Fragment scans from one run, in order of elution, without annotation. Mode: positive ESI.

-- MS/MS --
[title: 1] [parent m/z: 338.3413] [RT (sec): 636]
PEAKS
#1 [110.978, 14.7]
#2 [114.089, 20.8]
#3 [135.123, 12.3]
#4 [139.009, 12.2]
#5 [149.010, 12.2]
#6 [155.039, 10.7]
#7 [168.867, 10.9]
#8 [169.060, 13.1]
#9 [261.086, 12.0]
#10 [293.180, 53.5]
#11 [294.180, 37.6]
#12 [311.186, 100.0]
#13 [312.192, 26.7]
#14 [315.193, 10.9]
#15 [321.212, 14.0]
#16 [329.202, 25.4]
#17 [330.201, 14.3]
#18 [332.205, 11.3]

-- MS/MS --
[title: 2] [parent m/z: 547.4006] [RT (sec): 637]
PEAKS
#1 [232.833, 3.6]
#2 [271.085, 3.3]
#3 [286.947, 3.8]
#4 [293.178, 57.6]
#5 [294.181, 7.3]
#6 [295.214, 4.2]
#7 [298.005, 4.1]
#8 [311.189, 100.0]
#9 [312.191, 13.4]
#10 [329.197, 29.6]
#11 [330.197, 9.8]
#12 [402.190, 3.4]
#13 [412.194, 3.3]
#14 [430.726, 3.4]
#15 [441.138, 3.6]
#16 [497.673, 3.3]
#17 [509.252, 3.7]
#18 [545.394, 9.6]

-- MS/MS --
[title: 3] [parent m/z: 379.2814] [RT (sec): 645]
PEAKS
#1 [44.941, 6.6]
#2 [135.037, 6.9]
#3 [201.087, 7.6]
#4 [219.091, 7.6]
#5 [223.095, 10.7]
#6 [223.131, 6.2]
#7 [251.120, 10.1]
#8 [293.177, 69.7]
#9 [294.180, 12.7]
#10 [297.177, 6.5]
#11 [311.189, 100.0]
#12 [312.193, 26.7]
#13 [313.202, 13.1]
#14 [329.198, 46.1]
#15 [330.199, 13.0]
#16 [334.956, 7.2]
#17 [361.192, 8.3]
#18 [379.277, 8.3]

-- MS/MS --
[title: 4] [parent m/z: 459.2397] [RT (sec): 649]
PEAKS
#1 [120.014, 8.2]
#2 [137.015, 7.6]
#3 [155.005, 8.1]
#4 [188.953, 7.4]
#5 [319.196, 10.2]
#6 [322.204, 9.9]
#7 [324.186, 7.6]
#8 [361.911, 7.6]
#9 [367.192, 100.0]
#10 [368.193, 38.6]
#11 [369.186, 8.0]
#12 [373.211, 11.9]
#13 [385.206, 11.9]
#14 [418.176, 7.6]
#15 [440.174, 8.3]
#16 [456.316, 9.9]
#17 [457.319, 9.3]
#18 [457.326, 15.0]

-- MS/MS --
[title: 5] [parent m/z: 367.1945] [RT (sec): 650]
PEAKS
#1 [97.967, 10.6]
#2 [105.000, 8.9]
#3 [131.087, 5.1]
#4 [133.031, 4.5]
#5 [148.118, 4.1]
#6 [149.027, 5.8]
#7 [151.006, 5.6]
#8 [151.040, 4.2]
#9 [191.039, 7.9]
#10 [193.052, 4.2]
#11 [209.048, 8.6]
#12 [210.056, 6.5]
#13 [219.066, 5.2]
#14 [227.058, 6.3]
#15 [281.172, 4.4]
#16 [329.137, 4.6]
#17 [349.205, 4.1]
#18 [367.195, 100.0]

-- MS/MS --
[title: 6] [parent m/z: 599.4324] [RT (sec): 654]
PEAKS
#1 [303.217, 2.3]
#2 [319.194, 77.5]
#3 [320.197, 14.5]
#4 [321.202, 4.8]
#5 [337.205, 100.0]
#6 [337.353, 1.1]
#7 [338.208, 22.5]
#8 [339.215, 4.6]
#9 [340.214, 1.0]
#10 [343.194, 1.6]
#11 [355.213, 11.0]
#12 [356.217, 1.1]

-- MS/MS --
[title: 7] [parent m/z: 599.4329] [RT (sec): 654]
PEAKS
#1 [303.221, 1.3]
#2 [319.194, 72.1]
#3 [320.198, 14.1]
#4 [321.201, 2.4]
#5 [321.223, 1.8]
#6 [337.205, 100.0]
#7 [338.208, 25.8]
#8 [339.210, 2.4]
#9 [341.191, 1.7]
#10 [355.214, 9.1]
#11 [356.217, 1.8]
#12 [357.223, 1.1]

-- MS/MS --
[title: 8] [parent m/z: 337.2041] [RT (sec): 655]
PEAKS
#1 [130.999, 17.3]
#2 [139.006, 16.6]
#3 [140.993, 23.2]
#4 [143.000, 21.9]
#5 [155.003, 22.8]
#6 [165.021, 22.2]
#7 [170.996, 34.7]
#8 [174.991, 21.8]
#9 [179.010, 17.7]
#10 [184.987, 24.6]
#11 [189.004, 32.4]
#12 [191.005, 19.1]
#13 [193.050, 16.9]
#14 [196.989, 17.6]
#15 [199.024, 22.0]
#16 [201.000, 21.1]
#17 [319.193, 100.0]
#18 [337.203, 78.5]

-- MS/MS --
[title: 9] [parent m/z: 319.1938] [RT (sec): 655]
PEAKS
#1 [95.086, 6.7]
#2 [109.100, 4.8]
#3 [110.973, 10.4]
#4 [111.982, 5.2]
#5 [119.018, 6.7]
#6 [151.033, 6.3]
#7 [163.086, 5.0]
#8 [163.147, 8.3]
#9 [165.128, 6.4]
#10 [169.129, 4.9]
#11 [204.067, 7.3]
#12 [223.097, 4.9]
#13 [239.100, 6.1]
#14 [245.226, 6.4]
#15 [257.109, 6.6]
#16 [262.116, 7.5]
#17 [303.226, 6.2]
#18 [319.194, 100.0]

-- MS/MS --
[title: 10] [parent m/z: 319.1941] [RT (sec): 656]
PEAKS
#1 [93.067, 6.0]
#2 [123.013, 5.8]
#3 [123.044, 8.5]
#4 [129.990, 5.5]
#5 [137.094, 5.1]
#6 [147.054, 5.9]
#7 [153.083, 6.8]
#8 [154.027, 5.7]
#9 [161.127, 7.8]
#10 [163.043, 5.2]
#11 [168.039, 10.6]
#12 [169.103, 5.9]
#13 [172.041, 6.4]
#14 [179.137, 5.2]
#15 [180.046, 5.1]
#16 [189.133, 5.1]
#17 [215.097, 5.5]
#18 [319.192, 100.0]

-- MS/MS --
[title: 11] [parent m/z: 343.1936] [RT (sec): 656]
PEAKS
#1 [105.068, 6.1]
#2 [109.098, 7.1]
#3 [110.974, 8.6]
#4 [135.115, 5.6]
#5 [139.012, 5.5]
#6 [161.131, 6.4]
#7 [203.179, 5.5]
#8 [239.098, 6.8]
#9 [303.218, 11.7]
#10 [319.193, 87.8]
#11 [319.257, 5.4]
#12 [320.199, 16.9]
#13 [321.224, 13.7]
#14 [335.192, 7.1]
#15 [337.205, 100.0]
#16 [338.208, 20.3]
#17 [341.195, 15.1]
#18 [343.195, 24.2]

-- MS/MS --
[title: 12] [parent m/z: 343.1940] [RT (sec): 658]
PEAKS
#1 [97.967, 6.1]
#2 [119.087, 9.6]
#3 [128.984, 8.7]
#4 [133.098, 9.7]
#5 [153.018, 5.5]
#6 [171.033, 8.2]
#7 [221.090, 7.0]
#8 [222.074, 6.2]
#9 [303.216, 22.3]
#10 [319.193, 64.3]
#11 [320.195, 18.8]
#12 [321.226, 17.3]
#13 [322.230, 6.2]
#14 [323.182, 7.2]
#15 [337.203, 100.0]
#16 [338.206, 19.9]
#17 [339.209, 7.0]
#18 [343.192, 18.3]

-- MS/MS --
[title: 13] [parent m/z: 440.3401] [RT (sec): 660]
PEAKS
#1 [105.007, 7.4]
#2 [105.068, 8.9]
#3 [107.088, 5.1]
#4 [110.974, 7.7]
#5 [123.119, 4.8]
#6 [133.103, 6.9]
#7 [137.095, 4.9]
#8 [169.051, 5.2]
#9 [175.144, 10.3]
#10 [270.119, 4.7]
#11 [304.381, 4.7]
#12 [319.194, 78.1]
#13 [320.193, 21.9]
#14 [321.204, 5.6]
#15 [323.191, 5.6]
#16 [337.205, 100.0]
#17 [338.205, 19.5]
#18 [355.218, 13.2]

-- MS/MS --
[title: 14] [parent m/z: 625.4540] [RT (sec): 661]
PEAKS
#1 [245.235, 3.8]
#2 [303.213, 5.3]
#3 [321.225, 7.2]
#4 [325.214, 4.0]
#5 [331.956, 4.3]
#6 [343.193, 53.1]
#7 [344.197, 15.7]
#8 [349.209, 9.3]
#9 [361.203, 16.0]
#10 [393.971, 6.2]
#11 [477.991, 6.6]
#12 [540.005, 11.3]
#13 [541.011, 8.2]
#14 [558.017, 4.6]
#15 [605.447, 6.8]
#16 [606.456, 6.2]
#17 [622.028, 100.0]
#18 [623.030, 40.7]

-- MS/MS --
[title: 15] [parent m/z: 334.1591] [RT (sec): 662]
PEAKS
#1 [127.990, 30.9]
#2 [148.988, 60.1]
#3 [150.979, 43.9]
#4 [152.996, 62.8]
#5 [154.999, 32.7]
#6 [167.009, 71.7]
#7 [167.036, 43.5]
#8 [170.997, 40.8]
#9 [181.011, 35.0]
#10 [185.008, 63.2]
#11 [189.009, 47.1]
#12 [191.010, 40.8]
#13 [197.043, 34.1]
#14 [197.102, 38.6]
#15 [199.005, 45.3]
#16 [211.062, 35.0]
#17 [303.217, 49.3]
#18 [319.192, 100.0]

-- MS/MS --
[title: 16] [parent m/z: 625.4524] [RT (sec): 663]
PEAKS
#1 [303.219, 6.1]
#2 [321.222, 6.1]
#3 [322.226, 5.5]
#4 [323.227, 3.9]
#5 [325.206, 5.3]
#6 [343.194, 56.4]
#7 [344.197, 15.0]
#8 [349.211, 5.4]
#9 [361.203, 13.7]
#10 [362.206, 9.5]
#11 [475.986, 4.5]
#12 [477.987, 4.0]
#13 [540.005, 20.5]
#14 [558.014, 5.7]
#15 [605.446, 8.9]
#16 [606.454, 4.2]
#17 [622.028, 100.0]
#18 [623.031, 35.6]

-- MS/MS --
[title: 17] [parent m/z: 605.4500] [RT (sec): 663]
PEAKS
#1 [109.098, 4.4]
#2 [319.193, 6.5]
#3 [321.210, 4.4]
#4 [323.183, 7.1]
#5 [324.191, 4.8]
#6 [325.210, 100.0]
#7 [326.214, 22.3]
#8 [327.217, 15.4]
#9 [337.204, 14.3]
#10 [338.209, 4.4]
#11 [341.198, 14.0]
#12 [342.209, 4.3]
#13 [343.193, 6.2]
#14 [345.194, 4.9]
#15 [369.214, 4.3]
#16 [370.230, 4.0]
#17 [423.393, 4.4]
#18 [603.411, 6.3]

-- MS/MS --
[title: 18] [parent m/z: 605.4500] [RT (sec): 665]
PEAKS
#1 [163.144, 4.5]
#2 [175.147, 3.6]
#3 [319.196, 9.1]
#4 [323.184, 5.3]
#5 [324.194, 4.1]
#6 [325.211, 100.0]
#7 [326.214, 18.4]
#8 [327.221, 5.6]
#9 [328.211, 4.0]
#10 [331.261, 3.5]
#11 [337.206, 10.0]
#12 [338.207, 3.9]
#13 [339.218, 3.3]
#14 [341.199, 7.8]
#15 [368.189, 3.1]
#16 [369.212, 10.4]
#17 [370.221, 5.1]
#18 [605.445, 4.6]

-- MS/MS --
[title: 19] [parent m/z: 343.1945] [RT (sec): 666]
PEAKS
#1 [110.975, 24.2]
#2 [119.016, 14.3]
#3 [161.137, 14.3]
#4 [164.995, 12.5]
#5 [193.010, 11.5]
#6 [207.178, 11.9]
#7 [215.077, 14.0]
#8 [239.101, 17.7]
#9 [303.218, 26.1]
#10 [319.193, 96.6]
#11 [320.196, 19.0]
#12 [321.224, 22.0]
#13 [323.228, 15.7]
#14 [337.202, 100.0]
#15 [338.204, 21.0]
#16 [339.211, 14.9]
#17 [341.194, 12.9]
#18 [343.197, 19.3]

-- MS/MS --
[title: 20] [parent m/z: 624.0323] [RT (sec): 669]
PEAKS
#1 [289.942, 1.6]
#2 [290.933, 1.2]
#3 [331.954, 2.1]
#4 [343.194, 1.9]
#5 [351.962, 1.3]
#6 [393.971, 3.8]
#7 [413.978, 2.3]
#8 [415.972, 2.4]
#9 [455.986, 2.6]
#10 [475.995, 4.3]
#11 [477.987, 5.8]
#12 [478.987, 1.4]
#13 [540.006, 13.2]
#14 [541.012, 2.0]
#15 [558.019, 4.2]
#16 [622.029, 100.0]
#17 [624.034, 3.3]

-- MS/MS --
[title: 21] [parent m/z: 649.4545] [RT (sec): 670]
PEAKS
#1 [253.036, 9.4]
#2 [272.167, 10.0]
#3 [321.993, 11.2]
#4 [331.255, 10.2]
#5 [335.177, 9.9]
#6 [367.196, 12.0]
#7 [369.210, 100.0]
#8 [370.209, 17.4]
#9 [371.215, 13.0]
#10 [373.151, 11.2]
#11 [387.226, 15.7]
#12 [397.090, 9.4]
#13 [470.035, 9.4]
#14 [478.191, 10.0]
#15 [509.657, 10.2]
#16 [543.415, 9.9]
#17 [546.113, 10.4]
#18 [633.053, 9.7]

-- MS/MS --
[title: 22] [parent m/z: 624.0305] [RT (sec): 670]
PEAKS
#1 [289.948, 1.4]
#2 [331.954, 2.4]
#3 [351.961, 1.5]
#4 [353.958, 1.4]
#5 [393.972, 3.3]
#6 [413.974, 1.6]
#7 [415.972, 2.2]
#8 [416.949, 1.1]
#9 [455.987, 3.5]
#10 [475.995, 4.6]
#11 [477.990, 6.9]
#12 [478.985, 1.5]
#13 [540.007, 14.7]
#14 [541.012, 2.2]
#15 [558.015, 4.0]
#16 [559.022, 1.1]
#17 [622.029, 100.0]
#18 [624.033, 4.1]

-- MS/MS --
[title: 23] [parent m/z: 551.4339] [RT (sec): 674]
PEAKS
#1 [95.045, 9.3]
#2 [220.995, 9.6]
#3 [257.252, 12.7]
#4 [258.252, 15.0]
#5 [275.257, 13.6]
#6 [290.061, 11.4]
#7 [294.232, 17.7]
#8 [295.193, 99.5]
#9 [296.197, 39.6]
#10 [304.228, 10.3]
#11 [313.204, 100.0]
#12 [314.206, 14.2]
#13 [331.216, 74.4]
#14 [332.219, 27.5]
#15 [333.250, 11.2]
#16 [401.963, 9.8]
#17 [413.857, 10.1]
#18 [418.159, 12.3]

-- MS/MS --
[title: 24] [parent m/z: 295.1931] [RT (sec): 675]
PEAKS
#1 [103.072, 14.6]
#2 [111.046, 14.0]
#3 [119.016, 12.9]
#4 [125.059, 17.0]
#5 [173.154, 16.2]
#6 [181.161, 14.8]
#7 [189.928, 14.3]
#8 [191.112, 13.7]
#9 [193.126, 28.3]
#10 [205.182, 14.0]
#11 [214.862, 16.7]
#12 [215.199, 14.8]
#13 [221.040, 17.2]
#14 [221.217, 16.2]
#15 [257.243, 51.2]
#16 [262.132, 16.7]
#17 [293.215, 13.5]
#18 [295.191, 100.0]

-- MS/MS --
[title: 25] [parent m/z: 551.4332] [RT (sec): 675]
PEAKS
#1 [173.157, 5.7]
#2 [177.163, 6.0]
#3 [185.126, 6.3]
#4 [193.123, 6.0]
#5 [257.251, 15.5]
#6 [258.283, 6.0]
#7 [276.224, 6.7]
#8 [285.721, 6.2]
#9 [294.732, 8.6]
#10 [295.193, 82.4]
#11 [296.196, 25.5]
#12 [313.205, 100.0]
#13 [314.209, 21.0]
#14 [331.215, 70.4]
#15 [332.220, 22.7]
#16 [351.216, 6.7]
#17 [365.361, 6.3]
#18 [395.189, 6.6]

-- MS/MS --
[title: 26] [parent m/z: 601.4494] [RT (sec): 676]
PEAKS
#1 [98.995, 3.3]
#2 [120.089, 2.5]
#3 [135.114, 2.6]
#4 [145.053, 2.7]
#5 [240.242, 3.4]
#6 [301.213, 4.6]
#7 [307.189, 3.1]
#8 [308.167, 2.7]
#9 [325.206, 4.7]
#10 [343.188, 4.2]
#11 [344.878, 2.6]
#12 [345.209, 100.0]
#13 [346.214, 24.3]
#14 [347.220, 3.7]
#15 [363.220, 41.5]
#16 [364.224, 7.7]
#17 [516.378, 2.6]
#18 [555.014, 2.6]

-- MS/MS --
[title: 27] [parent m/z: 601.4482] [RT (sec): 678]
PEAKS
#1 [175.148, 2.3]
#2 [199.072, 2.9]
#3 [301.212, 7.4]
#4 [302.208, 5.9]
#5 [306.900, 2.7]
#6 [307.195, 3.1]
#7 [325.201, 2.8]
#8 [345.210, 100.0]
#9 [345.335, 3.3]
#10 [346.212, 32.3]
#11 [347.212, 6.6]
#12 [349.203, 3.5]
#13 [357.070, 2.7]
#14 [363.219, 55.0]
#15 [364.224, 10.9]
#16 [365.226, 3.5]
#17 [486.258, 2.5]
#18 [534.226, 2.4]

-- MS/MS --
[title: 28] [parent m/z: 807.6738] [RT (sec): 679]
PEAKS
#1 [136.075, 14.8]
#2 [146.976, 20.6]
#3 [231.115, 13.6]
#4 [243.118, 14.0]
#5 [265.160, 14.4]
#6 [267.216, 16.3]
#7 [295.193, 98.9]
#8 [296.198, 15.7]
#9 [313.206, 100.0]
#10 [314.214, 25.6]
#11 [331.215, 64.6]
#12 [335.211, 20.3]
#13 [379.068, 13.8]
#14 [423.729, 14.0]
#15 [452.180, 15.5]
#16 [490.802, 14.0]
#17 [531.262, 13.8]
#18 [626.560, 14.0]

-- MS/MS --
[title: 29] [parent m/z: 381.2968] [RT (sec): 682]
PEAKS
#1 [215.094, 10.2]
#2 [229.119, 14.6]
#3 [237.117, 10.9]
#4 [295.195, 70.6]
#5 [296.198, 21.3]
#6 [297.193, 10.6]
#7 [313.205, 100.0]
#8 [314.206, 23.5]
#9 [315.211, 20.1]
#10 [316.242, 8.0]
#11 [331.216, 80.8]
#12 [332.221, 17.3]
#13 [333.246, 8.6]
#14 [335.259, 7.9]
#15 [342.241, 10.0]
#16 [345.210, 13.5]
#17 [349.223, 18.0]
#18 [360.245, 26.1]

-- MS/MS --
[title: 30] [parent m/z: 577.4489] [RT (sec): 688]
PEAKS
#1 [247.207, 8.2]
#2 [292.067, 9.6]
#3 [295.186, 10.6]
#4 [313.212, 8.5]
#5 [321.209, 100.0]
#6 [322.210, 22.4]
#7 [323.238, 10.1]
#8 [331.212, 18.3]
#9 [332.252, 8.9]
#10 [339.220, 99.3]
#11 [340.226, 42.7]
#12 [348.071, 8.0]
#13 [357.230, 17.1]
#14 [358.240, 10.9]
#15 [359.232, 8.5]
#16 [379.157, 9.1]
#17 [561.522, 8.4]
#18 [574.409, 12.6]

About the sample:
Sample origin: Mus musculus
Acquired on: maXis
Preparation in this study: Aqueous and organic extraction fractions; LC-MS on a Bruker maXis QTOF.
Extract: aqueous
Data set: Mouse dataset
Tags: Mouse
